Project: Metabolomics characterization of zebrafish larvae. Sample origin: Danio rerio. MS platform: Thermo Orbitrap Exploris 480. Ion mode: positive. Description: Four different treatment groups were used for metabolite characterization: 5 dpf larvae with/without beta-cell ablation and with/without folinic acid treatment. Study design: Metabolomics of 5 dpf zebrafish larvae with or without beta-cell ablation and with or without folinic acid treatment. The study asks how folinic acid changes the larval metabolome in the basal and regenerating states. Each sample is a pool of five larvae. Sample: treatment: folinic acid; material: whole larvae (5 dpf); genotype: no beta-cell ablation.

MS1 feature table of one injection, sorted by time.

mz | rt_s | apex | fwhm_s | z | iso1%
251.983 | 570 | 8.2e4 | 7 | - | -
866.982 | 570 | 8.2e4 | 5 | - | -
293.999 | 570 | 8.2e4 | 10 | - | -
87.977 | 570 | 2.6e5 | 7 | - | -
91.972 | 570 | 1.4e5 | 7 | - | -
197.103 | 571 | 2.2e5 | 3 | - | -
146.019 | 572 | 1.2e5 | 9 | - | -
106.951 | 572 | 1.1e5 | 12 | - | -
247.004 | 573 | 2.0e5 | 10 | - | -
114.066 | 577 | 5.6e5 | 5 | - | -
156.042 | 577 | 3.8e5 | 6 | - | -
255.098 | 577 | 1.9e5 | 6 | - | -
215.079 | 577 | 1.8e5 | 8 | 1 | 7
180.978 | 577 | 9.8e4 | 18 | - | -
199.105 | 577 | 8.8e4 | 6 | - | -
100.063 | 577 | 2.4e5 | 9 | - | -
99.055 | 577 | 1.5e5 | 57 | - | -
140.082 | 577 | 1.2e5 | 9 | - | -
85.076 | 583 | 5.6e5 | 38 | - | -
87.092 | 583 | 2.7e5 | 28 | - | -
74.060 | 583 | 1.5e5 | 58 | - | -
94.930 | 583 | 1.1e5 | 13 | - | -
151.109 | 585 | 1.9e5 | 18 | - | -
265.112 | 601 | 1.9e5 | 18 | - | -
114.066 | 611 | 5.8e5 | 34 | - | -
87.092 | 611 | 2.8e5 | 30 | - | -
119.082 | 611 | 8.1e4 | 58 | - | -
170.146 | 617 | 1.6e5 | 11 | - | -
114.066 | 617 | 5.6e5 | 18 | - | -
102.055 | 617 | 8.0e4 | 44 | - | -
357.250 | 620 | 6.0e5 | 12 | 1 | 17
179.128 | 620 | 2.3e5 | 12 | 2 | 21
85.076 | 621 | 5.7e5 | 21 | - | -
103.087 | 622 | 2.3e5 | 54 | - | -
101.071 | 630 | 1.7e5 | 59 | - | -
155.127 | 632 | 2.5e5 | 2 | - | -
111.092 | 633 | 7.7e4 | 188 | - | -
114.066 | 633 | 5.5e5 | 5 | - | -
369.250 | 635 | 7.0e5 | 6 | 1 | 18
508.003 | 635 | 1.7e5 | 48 | 1 | 15
227.655 | 635 | 1.7e5 | 7 | 2 | 22
220.647 | 635 | 1.2e5 | 7 | 2 | 21
279.686 | 635 | 8.3e4 | 10 | - | -
130.086 | 637 | 5.1e5 | 11 | 1 | 6
137.103 | 637 | 5.0e5 | 10 | - | -
161.128 | 637 | 3.4e5 | 15 | 1 | 9
399.145 | 637 | 3.0e5 | 12 | 1 | 14
104.107 | 637 | 2.2e5 | 79 | - | -
190.013 | 637 | 1.1e5 | 11 | - | -
153.120 | 637 | 8.5e4 | 10 | - | -
133.097 | 638 | 7.0e5 | 12 | 1 | 5
154.124 | 638 | 4.8e5 | 12 | - | -
90.095 | 638 | 1.8e5 | 13 | - | -
190.144 | 638 | 8.1e4 | 45 | - | -
115.087 | 638 | 7.8e4 | 15 | - | -
72.081 | 638 | 3.0e5 | 9 | 1 | 6
116.071 | 638 | 2.3e5 | 20 | - | -
84.081 | 638 | 2.2e5 | 17 | 1 | 6
108.105 | 638 | 1.6e5 | 13 | - | -
102.091 | 639 | 2.0e5 | 19 | - | -
99.092 | 639 | 8.3e4 | 15 | - | -
114.066 | 640 | 5.3e5 | 4 | 1 | 5
77.091 | 640 | 1.9e5 | 71 | - | -
111.055 | 640 | 1.1e5 | 54 | - | -
81.045 | 641 | 5.5e5 | 28 | - | -
186.058 | 641 | 1.0e5 | 58 | - | -
204.134 | 641 | 2.6e5 | 50 | 1 | 10
272.018 | 642 | 6.5e5 | 27 | 1 | 10
175.144 | 642 | 1.5e5 | 14 | - | -
90.091 | 643 | 1.0e5 | 151 | - | -
114.066 | 644 | 5.1e5 | 6 | - | -
184.124 | 646 | 3.0e5 | 13 | - | -
89.107 | 646 | 2.8e5 | 110 | - | -
176.116 | 646 | 1.8e5 | 9 | - | -
127.098 | 646 | 1.4e5 | 14 | - | -
197.101 | 646 | 1.0e5 | 12 | - | -
325.161 | 646 | 9.3e4 | 12 | - | -
199.194 | 646 | 8.9e4 | 48 | - | -
81.045 | 647 | 6.4e5 | 15 | - | -
130.097 | 648 | 4.4e5 | 17 | - | -
200.197 | 648 | 5.1e5 | 47 | - | -
188.176 | 649 | 4.1e5 | 41 | 1 | 10
72.081 | 650 | 3.3e5 | 12 | - | -
138.105 | 651 | 8.9e4 | 17 | - | -
112.051 | 651 | 8.7e4 | 149 | - | -
146.980 | 653 | 9.8e4 | 106 | - | -
172.152 | 653 | 8.9e4 | 150 | - | -
268.104 | 654 | 1.4e5 | 110 | 1 | 12
88.076 | 655 | 3.0e5 | 168 | - | -
95.115 | 655 | 2.3e5 | 68 | - | -
132.102 | 656 | 1.0e5 | 152 | - | -
144.982 | 656 | 1.9e5 | 105 | - | -
194.118 | 658 | 2.8e5 | 148 | - | -
74.096 | 658 | 2.6e5 | 149 | - | -
255.098 | 659 | 1.2e5 | 108 | 1 | 13
72.081 | 659 | 2.9e5 | 109 | - | -
279.093 | 661 | 1.5e5 | 149 | - | -
81.045 | 661 | 6.3e5 | 80 | - | -
136.062 | 669 | 2.9e5 | 111 | - | -
97.040 | 671 | 9.7e4 | 152 | - | -
